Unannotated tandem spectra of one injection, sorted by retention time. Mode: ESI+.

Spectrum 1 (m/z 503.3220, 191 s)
87.0469 4
89.0627 68
90.0650 3
110.0695 3
121.0687 3
126.0579 21
131.0749 4
133.0900 100
134.0942 7
135.0849 4
138.0591 9
168.0709 6
171.0878 3
173.1017 6
174.1027 3
175.1024 3
177.1194 28
186.0851 3
201.1098 3
204.0920 17
221.1459 6
225.1235 3
251.1321 4
265.1114 5
265.1530 5
267.1618 4
291.1301 9
483.2714 3

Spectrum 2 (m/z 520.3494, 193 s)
87.0480 6
89.0631 84
90.0659 3
91.0599 3
107.0724 3
107.0859 2
119.0925 3
131.0748 3
133.0900 100
134.0941 8
137.0634 2
145.1064 2
175.1029 3
177.1180 38
178.1210 3
201.1011 3
219.1070 8
221.1466 6
265.1120 8
265.1482 3
267.1655 2
277.1128 3
323.1536 4
337.1157 13
415.2649 2
459.2985 2
503.3239 11
504.3223 4

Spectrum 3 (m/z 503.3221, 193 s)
87.0460 7
89.0628 100
90.0662 8
105.0372 6
110.0747 6
126.0590 8
127.0438 6
133.0896 80
138.0593 11
151.1152 8
175.1026 6
177.1195 22
181.0537 9
204.0923 9
207.1031 6
253.2018 11
261.1184 8
265.1129 13
265.1457 15
271.2127 6
305.1532 6
323.1581 7
357.1675 7
406.1599 6
500.2179 6
500.2859 6
501.2920 6

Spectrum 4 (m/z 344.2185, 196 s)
85.0321 7
95.0883 5
105.0370 27
119.0898 6
123.0844 2
137.0996 5
140.0516 11
144.1047 2
147.0858 5
153.0587 7
155.0763 4
163.0808 26
164.0825 3
165.0958 5
171.0706 5
181.0554 100
182.0580 9
239.1339 5
249.1215 2
285.1419 2
344.2174 8

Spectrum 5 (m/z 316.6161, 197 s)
98.9789 4
105.0371 39
106.0412 3
116.9907 2
128.9897 2
149.0645 100
150.0674 12
151.0440 2
167.0755 4
187.0814 2
219.1065 2
249.1189 3

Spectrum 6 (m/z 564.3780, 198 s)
87.0472 5
89.0634 58
90.0664 3
131.0740 7
133.0902 100
134.0940 8
175.1024 4
177.1184 44
178.1205 4
221.1457 8
249.1220 7
265.1762 4
283.1632 2
293.1522 2
307.1580 4
309.2031 2
321.1428 2
323.1581 5
337.1155 11
365.1518 5
503.3265 3
547.3513 17
548.3550 6
564.3802 3

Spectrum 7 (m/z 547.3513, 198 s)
89.0630 97
126.0259 26
133.0904 100
134.0935 12
177.1178 37
199.1531 11
208.0710 17
209.1412 15
223.1547 10
227.1503 20
249.1182 10
285.1399 21
307.1612 14
315.2232 22
319.2534 14
333.2335 67
334.2338 14
337.1160 55
337.2632 28
338.1198 16
351.2462 21
412.2974 43
413.3017 12
458.2505 40
459.2560 10
476.2628 36
477.2647 11
494.2720 20

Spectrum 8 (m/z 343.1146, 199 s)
81.0374 3
81.0724 7
84.0842 6
85.0306 5
95.0522 8
99.0466 4
105.0370 100
106.0398 6
109.0682 4
119.0893 4
121.0704 4
123.0477 5
123.1217 10
130.1273 42
137.1020 5
140.0512 8
147.0882 3
153.0593 4
155.0759 5
156.1421 5
161.0631 3
163.0813 81
164.0821 7
171.0722 6
181.0552 100
182.0594 10
323.2032 5
341.2080 7

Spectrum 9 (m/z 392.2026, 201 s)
81.0739 4
107.0898 11
121.0702 3
133.0693 52
134.0737 6
137.0640 4
145.0705 7
147.0861 3
157.0703 61
158.0741 7
159.0858 100
160.0889 11
167.0768 4
171.0874 4
173.1024 6
183.0867 6
185.1021 3
197.1026 15
198.1090 6
199.1177 10
211.1191 8
212.1243 4
225.1354 3
253.1671 100
254.1706 14
260.1585 8
271.1781 30
272.1816 5

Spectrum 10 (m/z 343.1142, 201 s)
95.0507 5
97.0319 4
99.0473 4
105.0368 81
105.0739 4
106.0421 3
107.0905 3
109.0704 4
121.0674 3
123.0848 3
125.0622 5
131.0535 3
135.0861 8
137.0643 32
140.0500 11
141.0550 4
141.0969 3
153.0604 10
155.0761 10
163.0807 88
164.0834 6
167.1137 3
171.0713 3
177.0949 3
181.0558 100
182.0581 15
247.1445 3
341.2066 6

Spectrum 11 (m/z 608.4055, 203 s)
87.0474 6
89.0633 58
90.0662 3
117.0953 3
131.0745 6
133.0903 100
134.0946 8
175.1029 5
177.1184 44
178.1205 4
221.1445 8
265.1747 6
267.1653 70
268.1697 11
293.1479 2
309.2014 3
337.1158 3
363.1556 4
365.1483 11
365.2077 3
367.2220 3
450.2226 3
547.3436 2
575.2456 3
591.3779 25
592.3813 8
605.3580 2
608.4042 8

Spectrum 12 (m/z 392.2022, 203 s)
79.0574 7
81.0733 4
105.0749 5
107.0898 11
109.1059 4
121.0684 6
131.0909 5
133.0689 45
134.0731 6
145.0694 8
145.1068 5
157.0702 52
158.0745 7
159.0860 100
160.0885 7
167.0764 4
171.0865 4
173.1012 8
177.0961 6
197.1021 13
198.1122 9
199.1171 8
211.1147 7
213.1324 4
253.1659 79
254.1714 11
271.1781 23
272.1829 6

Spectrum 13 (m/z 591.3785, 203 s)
87.0451 5
89.0634 76
90.0670 3
95.0525 2
107.0740 4
117.0949 3
123.0481 2
126.0246 6
131.0726 8
133.0906 100
134.0940 9
159.1218 3
175.1035 5
177.1180 41
178.1219 4
181.0540 4
181.1009 3
221.1457 4
244.1306 2
267.1650 20
268.1688 4
275.0984 8
337.1157 8
347.1542 3
349.1763 5
351.1608 3
351.1887 3
591.3799 4

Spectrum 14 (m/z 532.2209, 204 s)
122.0308 22
145.1054 18
147.1212 11
155.0901 10
157.1067 37
159.1220 37
171.1211 10
183.1216 12
197.1391 10
209.1377 12
211.1553 18
215.1858 13
221.1389 11
237.1714 12
251.1878 19
253.2018 24
267.1652 54
268.1673 11
277.2038 53
278.2068 12
293.2002 10
295.2149 100
296.2188 25
327.1873 40
328.1914 10
393.1845 10
416.2380 13
515.1942 30

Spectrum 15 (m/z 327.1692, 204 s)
91.0569 4
95.0532 3
103.0580 7
105.0730 6
107.0897 3
109.0702 3
121.0680 9
122.0391 6
123.0841 4
131.0530 16
133.0688 18
135.0839 10
137.0640 100
138.0674 8
143.0541 4
145.0696 10
147.0849 3
151.0793 12
157.0701 4
163.0802 37
164.0802 4
175.0794 4
189.0961 5
193.1391 6
211.1515 6
263.1140 4
295.1435 3
325.2092 10

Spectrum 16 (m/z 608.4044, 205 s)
89.0622 18
103.0409 7
133.0892 16
157.1056 4
175.1022 5
177.1161 10
181.0551 6
245.1467 5
267.1646 100
268.1665 12
285.1402 9
291.1316 18
292.1322 7
293.1426 19
297.1424 5
319.1177 6
337.1180 12
345.1419 4
347.1613 8
347.1971 5
349.1386 5
349.1708 13
349.2098 6
351.1843 10
365.1477 25
484.3149 6
591.3780 5
608.4060 5

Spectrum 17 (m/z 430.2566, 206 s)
81.0728 3
84.0835 3
99.0478 5
102.0948 6
115.0429 11
123.1208 19
159.0701 32
160.0743 2
176.0963 3
216.1293 100
217.1325 12
242.1458 6
430.2567 9

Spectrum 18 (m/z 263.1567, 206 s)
67.0565 3
79.0592 6
81.0731 9
83.0519 5
83.0888 27
91.0582 8
93.0729 8
97.1050 72
98.1073 7
101.0993 4
105.0446 4
105.0711 4
107.0890 35
111.0854 7
117.0732 6
123.0837 5
125.0994 100
126.1040 3
133.1057 3
135.0843 9
143.1124 4
153.0956 8
171.1060 16
179.1660 6
189.1177 43
197.0159 3
227.1348 25
245.1453 7

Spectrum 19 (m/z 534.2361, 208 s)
107.0892 13
126.0256 14
133.1058 21
145.1065 32
147.1213 28
157.1063 42
159.1229 43
171.1233 24
183.1240 15
186.0634 43
197.1382 16
209.1395 15
211.1033 31
211.1553 18
213.1693 18
223.1542 17
253.2036 79
254.2068 22
279.2195 100
280.2229 27
295.2149 14
297.2315 51
311.1931 17
351.1743 22
377.1898 15
400.2447 19
418.2525 15
478.2738 15

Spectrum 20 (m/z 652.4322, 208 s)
87.0471 2
89.0629 16
133.0904 33
134.0951 4
177.1178 15
221.1434 3
307.1624 6
309.1996 3
337.1151 100
338.1188 19
339.1215 3
635.4068 8
636.4106 3
652.4324 5

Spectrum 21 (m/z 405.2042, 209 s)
91.0591 5
103.0577 4
105.0360 6
107.0521 7
107.0893 4
119.0898 5
121.0694 8
123.0489 5
133.0699 7
133.1067 4
135.0853 4
135.1215 5
145.1064 6
149.0632 4
161.0650 13
163.0806 17
167.0751 100
168.0797 11
179.0772 7
181.0918 5
189.1329 4
193.0932 11
207.1098 4
219.1119 4
267.1813 4
389.2122 5
403.2310 5
405.2025 6

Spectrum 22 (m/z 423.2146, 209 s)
105.0723 3
107.0527 3
121.0696 2
123.0459 2
131.0538 2
133.0690 3
137.0649 2
152.0517 2
161.0647 8
163.0800 4
167.0755 100
168.0786 10
173.0634 3
173.1025 3
175.0808 3
180.9941 3
181.0910 3
189.0983 2
193.0923 12
201.0976 3
219.1107 3
233.1218 3
423.2141 5

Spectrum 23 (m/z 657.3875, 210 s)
133.0890 2
147.1228 1
149.0646 1
167.0726 1
181.0535 3
213.1258 1
245.0818 1
253.2019 2
311.2057 1
329.1328 1
337.1117 2
337.1801 1
338.1181 2
341.1687 4
343.0468 1
353.2007 1
469.2265 3
470.2267 2
471.2451 2
478.2925 3
640.3826 1
655.2040 1
655.3475 1
657.3886 100

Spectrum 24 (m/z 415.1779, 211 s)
121.0699 3
167.0770 4
173.0651 4
189.0483 4
205.0926 5
209.0549 4
217.0925 3
227.0670 26
228.0704 2
245.0778 91
246.0819 9
263.0889 100
264.0953 7
281.0980 6
415.1792 8

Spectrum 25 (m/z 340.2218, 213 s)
71.0559 5
73.0321 10
80.0569 7
87.0469 6
89.0634 25
95.0528 7
105.0377 100
106.0404 5
109.0689 7
124.0836 5
125.1013 6
133.0899 12
149.1033 5
151.0797 9
153.0973 6
163.0802 77
165.0959 7
181.0547 23
183.1109 5
191.1591 5
203.1134 5
227.0673 5
235.1459 5
251.1853 7
263.0857 6
321.2273 7
338.1200 12
338.2402 5

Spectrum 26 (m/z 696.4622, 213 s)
87.0477 8
89.0629 43
103.0437 5
131.0738 7
133.0903 100
134.0980 5
144.0699 4
175.1021 4
177.1185 47
178.1223 3
204.0930 6
221.1449 11
265.1740 3
281.1111 4
337.1169 3
351.1522 5
351.1916 5
367.2295 4
379.1900 5
381.2003 11
382.2085 4
409.2306 5
410.2280 4
511.2352 5
549.1749 5
679.4328 25
680.4314 5
696.4632 16

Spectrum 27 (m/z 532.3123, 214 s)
126.0262 47
145.1057 7
157.1062 14
159.1221 11
185.1383 8
197.1398 12
199.1540 10
208.0708 27
209.1389 10
211.1552 11
223.1550 8
225.1710 12
227.1500 21
229.1656 7
235.1558 9
253.1671 15
317.2368 29
318.2412 10
335.2481 100
336.2511 25
353.2597 22
408.2342 6
460.2675 83
461.2698 27
462.2667 7
478.2782 36
479.2800 12
496.2901 6

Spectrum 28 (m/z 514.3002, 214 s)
95.0899 12
105.0732 12
121.1048 14
126.0269 66
131.0891 13
147.1221 13
157.1060 19
159.1230 20
171.1214 13
185.1388 13
197.1400 18
199.1537 16
208.0713 39
209.1388 13
225.1716 17
227.1511 25
229.1620 13
253.1671 24
307.1608 16
317.2370 43
335.2478 100
336.2514 29
353.2615 17
427.1738 20
460.2678 88
461.2693 25
462.2772 16
478.2764 21

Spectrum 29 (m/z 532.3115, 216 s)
126.0258 46
145.1071 8
157.1067 12
159.1224 14
197.1383 13
199.1537 8
208.0699 23
209.1390 10
211.1549 14
225.1708 12
227.1493 18
235.1570 8
253.1678 16
317.2372 28
318.2420 9
335.2476 100
336.2509 25
350.2584 9
353.2582 18
368.2692 14
386.2835 17
387.2827 9
460.2675 75
461.2698 24
478.2784 35
479.2822 11
493.2894 9
511.3013 9

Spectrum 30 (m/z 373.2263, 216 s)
73.0311 9
89.0627 77
90.0656 8
95.0892 8
105.0367 9
107.0888 9
109.1045 9
121.0678 9
133.0910 49
135.1193 9
137.0632 15
144.0817 21
147.0862 8
147.1202 10
149.0649 100
150.0680 15
151.0415 11
151.1545 8
152.0759 9
153.0583 10
177.1155 19
191.0803 7
193.1664 12
205.1356 7
211.1751 8
217.1062 7
221.0863 8
355.2754 11

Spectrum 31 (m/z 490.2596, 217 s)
84.0482 3
96.0482 3
97.0677 3
98.0639 4
126.0589 30
127.0447 3
138.0593 100
139.0627 8
144.0703 31
145.0717 3
168.0708 27
169.0743 3
173.1013 2
186.0818 22
187.0856 2
204.0929 22
487.2101 2

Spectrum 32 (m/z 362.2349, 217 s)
89.0634 9
105.0376 29
121.0674 6
124.0852 5
133.0915 5
154.1295 5
163.0806 28
167.0769 7
185.1144 9
199.0927 5
199.1282 17
200.1005 15
213.1081 11
214.1124 5
227.1251 26
228.0944 9
241.1033 7
243.1148 5
255.1203 40
256.1240 9
273.1316 100
274.1338 11
283.1164 28
284.1186 8
301.1278 39
302.1284 8
333.1531 10
345.1899 6

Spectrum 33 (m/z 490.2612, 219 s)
84.0482 3
96.0480 3
97.0691 4
98.0651 4
107.0915 3
109.0705 2
126.0603 26
127.0446 2
133.0676 3
133.1043 3
135.0862 2
138.0599 100
139.0642 5
144.0711 23
145.0726 3
145.1060 2
147.1233 3
165.0980 3
168.0719 19
169.0562 3
171.1209 3
173.1002 3
186.0823 20
199.1552 2
204.0931 20
211.1527 2
283.1621 2
331.1651 2

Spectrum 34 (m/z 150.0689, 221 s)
77.0424 20
95.0532 28
105.0388 100
106.0426 7

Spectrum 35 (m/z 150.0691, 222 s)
77.0427 22
95.0534 29
105.0394 100
106.0433 7

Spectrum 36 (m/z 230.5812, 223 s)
77.0423 6
95.0534 13
100.9950 3
105.0385 100
106.0417 9
117.0071 2
119.0056 3
145.0231 2
149.0657 53
150.0692 7
160.9974 12
163.0342 4
179.0089 27
180.0116 3
181.0469 5
197.0200 51
198.0243 4
215.0314 78
216.0356 6

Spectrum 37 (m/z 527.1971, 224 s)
140.0527 3
153.0610 10
154.0673 3
155.0768 4
181.0568 100
182.0602 10
185.0882 24
186.0914 2
199.0684 5
325.1046 6
343.1171 2

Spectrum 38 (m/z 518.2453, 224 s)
95.0893 5
105.0738 5
121.1059 5
133.1067 18
145.1073 17
147.1229 13
149.1380 9
157.1079 25
159.1234 19
161.1384 9
171.1239 7
173.1393 8
185.1390 9
199.1555 6
211.1573 8
213.1724 14
225.1725 8
239.1883 6
255.2208 15
279.2224 9
281.2378 100
282.2410 23
297.2333 7
313.2105 8
379.2090 19
395.2048 6
402.2638 6
500.2340 11

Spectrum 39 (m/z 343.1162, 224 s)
81.0365 3
85.0334 4
95.0522 4
99.0483 2
105.0382 71
106.0417 3
121.0694 4
123.0489 2
125.0649 2
132.1098 2
140.0510 14
149.0653 19
150.9908 2
153.0611 7
155.0764 7
163.0817 47
164.0846 2
171.0715 3
181.0566 100
181.1772 2
182.0611 9
199.0670 4
212.9920 4
215.0301 3
238.0723 3
239.0096 6
265.0271 4
283.0364 21

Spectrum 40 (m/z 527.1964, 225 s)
126.0263 3
140.0524 3
153.0603 10
154.0680 3
155.0753 4
181.0563 100
182.0598 10
185.0879 22
186.0912 2
199.0684 5
325.1047 6
333.2355 3
343.1136 2
351.2453 2

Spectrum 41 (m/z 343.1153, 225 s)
85.0323 4
95.0521 9
97.0691 5
105.0378 91
105.0765 5
106.0419 6
111.0826 5
121.0690 12
125.0624 6
127.0849 5
135.0839 4
140.0504 9
145.1064 4
151.0819 4
155.0755 7
163.0813 100
164.0859 12
167.1122 6
171.0743 4
173.1252 5
181.0564 58
181.1013 5
190.9609 4
207.1589 6
209.1259 5
215.0283 4
225.1666 7
323.2331 4

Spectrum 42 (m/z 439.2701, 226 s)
73.0344 2
87.0483 3
89.0637 35
102.0736 4
119.0893 3
131.0767 2
133.0911 42
144.0821 5
149.0650 3
149.1034 2
159.1209 2
166.0978 3
177.1194 18
181.0574 6
191.1148 2
221.1466 3
231.1054 6
233.0868 100
234.0897 3
344.2324 3
437.2325 7
437.2695 10

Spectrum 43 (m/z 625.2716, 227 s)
155.0757 3
181.0558 100
182.0591 10
193.0929 3
199.0672 7
247.1419 4
265.1529 17
266.1558 3
325.1022 6
343.1145 6
393.9829 2
476.0079 2
478.0068 4
540.0242 9
558.0373 3
622.0505 72
623.0534 18

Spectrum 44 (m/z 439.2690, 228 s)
89.0649 17
105.0751 5
109.0696 6
121.1068 6
124.0859 5
127.0789 5
133.0901 20
139.0835 8
145.1004 6
149.0658 8
177.0588 11
177.1201 10
181.0596 7
183.1265 5
209.1371 6
215.1510 7
221.1470 6
227.1503 5
231.1069 7
233.0868 100
233.1246 8
241.1703 6
265.1567 7
299.2091 8
301.1020 5
333.2318 9
351.1543 5
437.2624 27

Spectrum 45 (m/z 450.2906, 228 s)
73.0325 29
80.0563 15
87.0482 14
89.0632 100
99.0463 14
102.0717 23
105.0746 15
111.0820 13
124.0840 24
133.0908 95
147.1228 30
155.0974 14
157.1084 19
159.1235 24
177.1193 23
195.1208 13
211.1556 14
213.1705 21
233.0882 19
251.1851 18
253.2048 26
277.2031 16
295.2145 45
295.2489 17
296.2198 17
311.2089 16
327.1907 13
355.2751 19

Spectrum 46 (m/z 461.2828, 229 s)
73.0322 8
80.0583 11
87.0464 9
89.0633 100
95.0898 7
102.0700 8
126.0273 24
133.0905 93
135.1209 8
144.0818 8
147.1228 13
155.1046 9
157.1042 7
159.1201 10
161.1383 9
163.1179 7
166.0974 7
171.1189 7
177.1180 43
185.1382 8
208.0696 16
213.1729 13
221.1462 9
233.0844 10
237.1719 7
249.1547 7
251.1727 11
337.2627 11

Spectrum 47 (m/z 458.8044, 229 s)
73.0331 17
80.0592 10
87.0471 15
89.0633 94
102.0719 17
121.1062 8
124.0849 19
126.0262 22
131.0704 8
131.0927 9
133.0896 100
137.1011 11
145.1059 10
147.0848 9
147.1222 13
155.1087 8
159.1217 9
161.1375 9
177.1203 53
185.1400 9
187.1549 11
208.0735 13
211.1545 8
221.1463 14
233.0866 19
251.1765 15
337.2649 8
457.2552 11

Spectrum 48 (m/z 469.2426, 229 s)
89.0636 51
107.0888 19
121.1040 16
131.0897 24
133.0902 59
135.1213 20
144.0841 15
145.1062 26
159.1233 32
161.1379 22
171.1223 21
177.1207 27
185.1384 19
213.1704 31
245.1613 19
255.2186 15
335.2461 30
341.2589 29
344.1850 30
351.2455 23
353.2590 70
354.2660 20
355.2750 100
356.2771 16
371.2701 42
373.2849 22
467.2307 22
467.2758 45

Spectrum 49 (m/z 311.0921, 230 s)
92.0532 18
105.0376 3
108.0485 35
109.0523 2
110.0641 3
125.0635 3
127.0539 3
141.0581 3
149.0648 9
154.0665 11
155.0741 8
156.0170 42
156.0825 100
157.0189 3
157.0849 6
173.0642 8
218.0307 10
230.0877 4
245.1117 13
246.1146 2
311.0918 25

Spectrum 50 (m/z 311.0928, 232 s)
92.0535 21
93.0588 2
108.0486 38
109.0516 2
110.0644 3
125.0629 3
127.0553 4
141.0587 4
154.0669 10
155.0746 9
156.0174 41
156.0828 100
157.0204 3
157.0858 6
173.0650 8
218.0312 8
230.0884 4
245.1123 11
311.0932 18

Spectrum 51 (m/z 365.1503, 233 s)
97.0719 11
105.0379 26
119.0893 12
121.0697 14
123.0866 18
125.0658 10
125.1013 10
127.0806 10
135.0851 10
137.0643 12
149.0643 24
151.1194 13
155.1108 10
159.1251 13
163.0794 10
163.1188 9
167.0755 16
179.1160 10
183.1072 9
203.1178 11
215.0326 9
302.1823 12
321.1803 13
347.1597 10
347.1978 29
349.2156 31
363.1913 24
365.1546 100

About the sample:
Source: Homo sapiens
Acquired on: maXis
Preparation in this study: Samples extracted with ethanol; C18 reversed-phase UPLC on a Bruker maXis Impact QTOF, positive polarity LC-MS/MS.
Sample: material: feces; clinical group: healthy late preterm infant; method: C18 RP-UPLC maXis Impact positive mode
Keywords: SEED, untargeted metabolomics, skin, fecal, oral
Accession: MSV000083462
